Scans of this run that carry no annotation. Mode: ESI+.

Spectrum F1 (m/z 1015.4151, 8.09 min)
strong (>30%): 1015.4169
weak (<5%): 315.1913 339.1788 355.1749 370.1646 701.3490

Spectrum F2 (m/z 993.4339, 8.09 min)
strong (>30%): 101.0650 148.9988 231.0840 249.0968 331.1798
medium (5-30%): 83.0519 150.0021 167.0111 232.0854 250.0988 332.1830 349.1876 479.2044 497.2114 498.2138
weak (<5%): 104.0756 201.1640 267.1064 297.1805 357.2005 451.2513 480.2087 499.2162 579.2845 580.3092 597.3033 675.3835 745.3146 746.3294 932.6062 933.6219 944.5759 989.6293 991.5826 991.6281 991.6865

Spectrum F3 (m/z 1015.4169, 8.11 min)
strong (>30%): 1015.4180
weak (<5%): 101.0673 104.0749 241.1403 249.1250 301.2060 323.1947 340.1695 341.1958 355.1783 357.1889 359.0119 369.2024 389.1786 391.0344 702.4210 867.4241 1011.3890 1013.3757 1013.6046

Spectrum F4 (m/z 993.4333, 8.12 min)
strong (>30%): 101.0657 148.9976 231.0848 331.1798
medium (5-30%): 83.0511 150.0043 167.0110 200.9330 232.0880 249.0968 315.1851 332.1849 339.1848 349.1864 356.1761 497.2153 659.4042 991.5971
weak (<5%): 185.1048 226.9303 267.1135 313.1692 325.2032 326.1611 326.9453 341.1973 351.1715 380.9898 397.1112 579.2805 598.3169 677.3895 679.3093 745.3207 990.6279

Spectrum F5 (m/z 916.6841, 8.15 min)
strong (>30%): 104.0758 510.3885 916.6832
medium (5-30%): 105.0795 184.0511 368.0412 492.3802 511.3883 530.5297 546.5225 548.5326 549.5416 572.3477 590.3617 898.6705
weak (<5%): 195.0965 222.0749 252.8638 315.1831 341.1986 369.0488 375.2932 508.7138 512.4026 516.7393 531.5237 899.6695 900.6920 913.6409 914.6645

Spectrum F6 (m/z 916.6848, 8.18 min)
strong (>30%): 104.0763 510.3883 916.6823
medium (5-30%): 184.0517 398.2735 492.3791 511.3939 512.3905 530.5248 548.5416 572.3416 898.6769 899.6853 914.6535
weak (<5%): 259.1634 313.1331 339.1870 350.0316 353.1656 368.0526 423.0731 508.6768 511.0219 549.5390 587.5563 669.4150 720.7064 914.5718

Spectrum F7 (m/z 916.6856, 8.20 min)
strong (>30%): 104.0763 510.3892 916.6808
medium (5-30%): 124.9699 184.0519 492.3747 511.3967 548.5362 898.6749 899.6716 914.6586
weak (<5%): 163.0503 185.0529 368.0475 510.2772 546.5197 549.5504 551.5524 587.5588 853.5748

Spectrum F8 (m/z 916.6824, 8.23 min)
strong (>30%): 104.0756 510.3898 916.6837
medium (5-30%): 105.0808 184.0518 492.3731 511.3929 512.3916 530.5359 548.5411 549.5440 572.3452 898.6730 914.6691
weak (<5%): 135.0940 154.9857 158.9395 200.9324 264.0179 339.1776 381.1450 398.2703 433.3056 493.3801 550.5363 590.3513 726.9711 899.6824

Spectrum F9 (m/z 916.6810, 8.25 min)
strong (>30%): 104.0765 510.3902 916.6815
medium (5-30%): 184.0513 226.9326 511.3954 548.5369 549.5478 572.3404 898.6799 914.6713
weak (<5%): 135.0950 166.0451 332.0150 339.1797 339.2828 368.0416 492.3773 511.3549 512.3915 513.4050 549.8289 550.5685 573.3384 899.6769

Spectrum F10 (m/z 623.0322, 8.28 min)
strong (>30%): 540.0038 623.0317
medium (5-30%): 289.9305 331.9425 351.9509 393.9630 413.9706 415.9662 455.9838 475.9891 477.9848 541.0062 558.0159
weak (<5%): 269.9235 291.9243 457.9788

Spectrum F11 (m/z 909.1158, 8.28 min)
strong (>30%): 909.1144
medium (5-30%): 851.5546 852.5532
weak (<5%): 140.0417 223.0751 226.9375 339.1887 390.0286 391.0223 392.0301 401.2284 445.2678 473.3002 474.2939 529.5103 587.5428 625.3990

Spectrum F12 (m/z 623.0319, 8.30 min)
strong (>30%): 477.9851 540.0038 623.0320
medium (5-30%): 289.9288 331.9427 351.9511 393.9624 413.9704 415.9663 455.9825 457.9799 475.9881 541.0075 558.0159
weak (<5%): 269.9232 353.9469 373.9543 395.9605 478.9839

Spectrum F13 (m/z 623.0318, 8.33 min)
strong (>30%): 540.0041 623.0320
medium (5-30%): 331.9429 351.9492 393.9627 413.9698 415.9659 455.9833 475.9894 477.9848 541.0050 558.0141
weak (<5%): 289.9287 457.9786

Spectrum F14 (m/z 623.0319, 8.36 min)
strong (>30%): 477.9856 540.0039 623.0318
medium (5-30%): 331.9437 351.9518 393.9634 413.9705 415.9651 455.9831 457.9779 475.9890 541.0060 558.0139
weak (<5%): 289.9309 353.9464 395.9589

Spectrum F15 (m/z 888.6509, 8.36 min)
strong (>30%): 104.0765 482.3557 888.6528
medium (5-30%): 86.0634 184.0523 483.3665 510.3879 511.3959 572.3524 870.6471
weak (<5%): 185.0569 368.0408 375.2909 382.7658 416.7627 419.2516 464.3504 492.3802 502.4939 503.5013 520.5049 521.5112 522.5278 544.3148 562.3223 573.3434 590.3559 701.6032 702.6183 703.6161 871.6567 886.6262

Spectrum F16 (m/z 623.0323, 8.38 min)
strong (>30%): 540.0033 623.0312
medium (5-30%): 289.9290 331.9422 351.9500 393.9634 413.9706 415.9656 455.9823 475.9890 477.9854 541.0069 558.0154
weak (<5%): 290.9152 329.9467 353.9473 457.9780

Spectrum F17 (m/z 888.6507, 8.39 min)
strong (>30%): 104.0767 482.3556 888.6512
medium (5-30%): 184.0513 483.3619 502.4905 510.3871 511.3925 520.5078 572.3477 870.6428
weak (<5%): 105.0789 158.9384 166.0387 222.0737 339.1814 352.8082 368.0381 405.2759 436.3547 446.7074 464.3355 492.3777 518.4839 521.5071 544.3156 553.3492 573.3701 701.6032 702.6042 871.6425 885.5397 886.6120

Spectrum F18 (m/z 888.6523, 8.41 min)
strong (>30%): 104.0761 184.0510 888.6500
medium (5-30%): 482.3576 483.3629 510.3882 511.3928 572.3521 701.6115 870.6402 871.6448
weak (<5%): 86.0619 105.0810 185.0577 322.8900 368.0401 436.3521 446.7029 464.3404 520.4995 544.3167 573.3558 702.5954 872.6528 885.5818 886.5953 886.6461

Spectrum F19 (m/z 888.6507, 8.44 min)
strong (>30%): 104.0762 510.3887 888.6534
medium (5-30%): 184.0512 464.3439 482.3582 483.3598 511.3916 544.3177 701.6102 870.6450 871.6415
weak (<5%): 86.0630 105.0806 149.0701 154.9873 284.8032 293.1740 422.8174 433.3254 462.2965 465.3596 492.3675 502.4978 520.5031 521.5135 545.3090 562.3067 572.3379 886.6434

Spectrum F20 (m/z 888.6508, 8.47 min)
strong (>30%): 104.0768 510.3883 888.6482
medium (5-30%): 105.0773 184.0513 464.3502 482.3570 483.3615 511.4011 544.3122 701.6158 871.6273
weak (<5%): 85.0683 86.0637 124.9717 136.9726 341.1975 379.2483 405.2766 484.3701 502.4933 512.3871 518.4942 520.5022 521.5070 561.3898 562.3184 572.3432 590.3660 606.6644 702.6107 870.6379 886.6207

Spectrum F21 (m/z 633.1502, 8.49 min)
strong (>30%): 633.1509
weak (<5%): 123.0552 135.0908 158.9419 163.0530 163.0893 184.8673 193.1003 215.1227 227.1622 275.1613 279.1581 300.0478 317.2038 319.2171 346.7742 529.4487 629.4130 631.4164 631.4692

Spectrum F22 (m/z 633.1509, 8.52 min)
strong (>30%): 633.1506
weak (<5%): 107.0570 135.0926 163.0510 163.0862 223.0466 224.0487 287.0044 299.0508 301.0472 332.1697 355.0625 356.0607 357.0571 372.0893 373.0945 631.4220

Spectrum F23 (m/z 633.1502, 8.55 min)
strong (>30%): 633.1508
medium (5-30%): 163.0495
weak (<5%): 125.0696 161.0716 173.0771 175.0907 177.0691 184.8732 204.0444 226.9366 228.9798 271.1895 272.1062 283.1881 284.7993 287.9948 299.0472 301.0400 315.1694 329.2051 358.0493 630.0802 631.4130 631.4727

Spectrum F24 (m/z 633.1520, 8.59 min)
strong (>30%): 633.1507
medium (5-30%): 184.8686 201.1017 284.8008 315.1824 631.4255
weak (<5%): 149.1196 153.0672 163.0523 189.1097 217.1021 301.1996 339.1868 599.4185

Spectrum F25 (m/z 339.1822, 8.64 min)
strong (>30%): 201.1022 296.3178

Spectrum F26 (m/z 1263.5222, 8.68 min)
strong (>30%): 1263.5266
medium (5-30%): 339.1821 341.2006
weak (<5%): 83.0546 327.2170

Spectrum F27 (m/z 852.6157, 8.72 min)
strong (>30%): 667.6012 668.6081
medium (5-30%): 141.1393 145.0768 184.0543 284.7996 294.8522 295.1257 428.3012 669.6099 849.5649 850.7345

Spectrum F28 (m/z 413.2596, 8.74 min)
strong (>30%): 301.1277 413.2602
medium (5-30%): 133.0772 170.9772 184.8683 188.9944 302.1324
weak (<5%): 119.0570 175.0511 241.1008

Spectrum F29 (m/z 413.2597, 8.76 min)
strong (>30%): 188.9959 301.1286 413.2608
medium (5-30%): 119.0592 170.9835 184.8660 302.1307
weak (<5%): 196.9549 319.1440 383.3480

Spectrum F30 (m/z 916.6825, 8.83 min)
strong (>30%): 104.0762 510.3874 916.6871
medium (5-30%): 184.0524 492.3797 511.3892 572.3464 898.6583 913.6608 914.6656
weak (<5%): 226.9353 252.8593 284.7956 315.1804 437.1902 475.2510 853.5657 899.6562

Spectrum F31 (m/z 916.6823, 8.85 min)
strong (>30%): 104.0767 510.3880 916.6869
medium (5-30%): 184.0515 185.0515 265.0902 321.3127 492.3788 511.3918 512.4136 572.3423 573.3538 898.6746 914.6121
weak (<5%): 226.9299

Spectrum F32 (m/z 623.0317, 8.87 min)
strong (>30%): 477.9847 540.0043 623.0320
medium (5-30%): 289.9312 331.9442 351.9496 393.9634 413.9707 415.9669 455.9822 475.9903 541.0070 558.0154
weak (<5%): 287.9334 353.9458 373.9566 457.9779 478.9864

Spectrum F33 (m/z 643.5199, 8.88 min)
strong (>30%): 500.4786 501.4817 518.4897 519.4918
medium (5-30%): 184.8675 262.2374 280.2505 281.2538 339.1859 346.7780 446.7092 502.4957 520.5072 521.5048 640.4113 641.4135
weak (<5%): 137.0320 200.9328 248.0872 516.4705 625.5031 626.5027

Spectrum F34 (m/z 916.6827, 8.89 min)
strong (>30%): 104.0761 184.0518 510.3880 916.6811
medium (5-30%): 184.8705 259.1554 284.8057 339.1796 492.3703 493.3928 511.3998 548.5240 716.5614 722.4991 727.5482 818.6211 831.5485 898.6632 913.6316 914.6525

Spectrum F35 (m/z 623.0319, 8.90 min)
strong (>30%): 477.9848 540.0038 623.0316
medium (5-30%): 289.9308 331.9434 351.9500 393.9635 413.9698 415.9655 455.9832 457.9783 475.9901 541.0043 558.0153
weak (<5%): 125.9637 290.9144 353.9453 373.9579 478.9823

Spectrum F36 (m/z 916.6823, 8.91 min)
strong (>30%): 104.0763 184.0521 510.3886 916.6865
medium (5-30%): 86.0626 259.1537 284.7994 339.1849 358.2071 398.2796 399.2152 446.8880 492.3754 511.3928 898.6677 899.6808 912.6295 913.6587 914.6738
weak (<5%): 215.1257 572.3453 734.5949

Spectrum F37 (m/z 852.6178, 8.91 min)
strong (>30%): 667.6046 668.6135
medium (5-30%): 85.0661 98.9522 113.1021 127.1201 133.0830 141.1407 154.9849 190.0053 197.2063 204.0403 216.9019 226.9326 243.1913 285.7978 311.0998 341.1946 343.2181 425.3063 429.3196 546.6323 624.5991 669.6073 850.6802 850.7260 852.6052
weak (<5%): 99.0838 446.7108

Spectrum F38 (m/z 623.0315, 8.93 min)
strong (>30%): 477.9846 540.0034 623.0319
medium (5-30%): 289.9303 331.9421 351.9512 393.9641 413.9687 415.9655 455.9823 457.9799 475.9889 541.0060 558.0149
weak (<5%): 269.9227 290.9135 329.9472 333.9388 353.9463 373.9580 395.9590 478.9827 559.0171

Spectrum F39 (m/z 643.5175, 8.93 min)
strong (>30%): 262.2389 500.4810 501.4833 518.4905 519.4943
medium (5-30%): 107.9364 151.0894 153.0264 184.8696 245.2055 263.2433 264.2557 280.2507 284.7990 325.2077 334.3005 339.1890 502.4927 520.5051 625.5010 641.4182
weak (<5%): 93.0356 281.2516 503.4917 522.5270 626.5201

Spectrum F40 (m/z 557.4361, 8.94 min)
strong (>30%): 557.4364
medium (5-30%): 184.8676 284.8009 555.3987
weak (<5%): 162.8822 182.8727 252.8600 263.1524

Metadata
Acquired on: maXis
Study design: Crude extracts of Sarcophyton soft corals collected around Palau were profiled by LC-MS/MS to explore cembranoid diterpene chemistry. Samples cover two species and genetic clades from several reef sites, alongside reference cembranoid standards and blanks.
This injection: material: cembrane diterpene reference compounds; method: C18 reverse phase, ESI positive, maXis; extract: dichloromethane-methanol (1:1); run type: standard
Project: Sarcophyton coral samples from Palau
Accession: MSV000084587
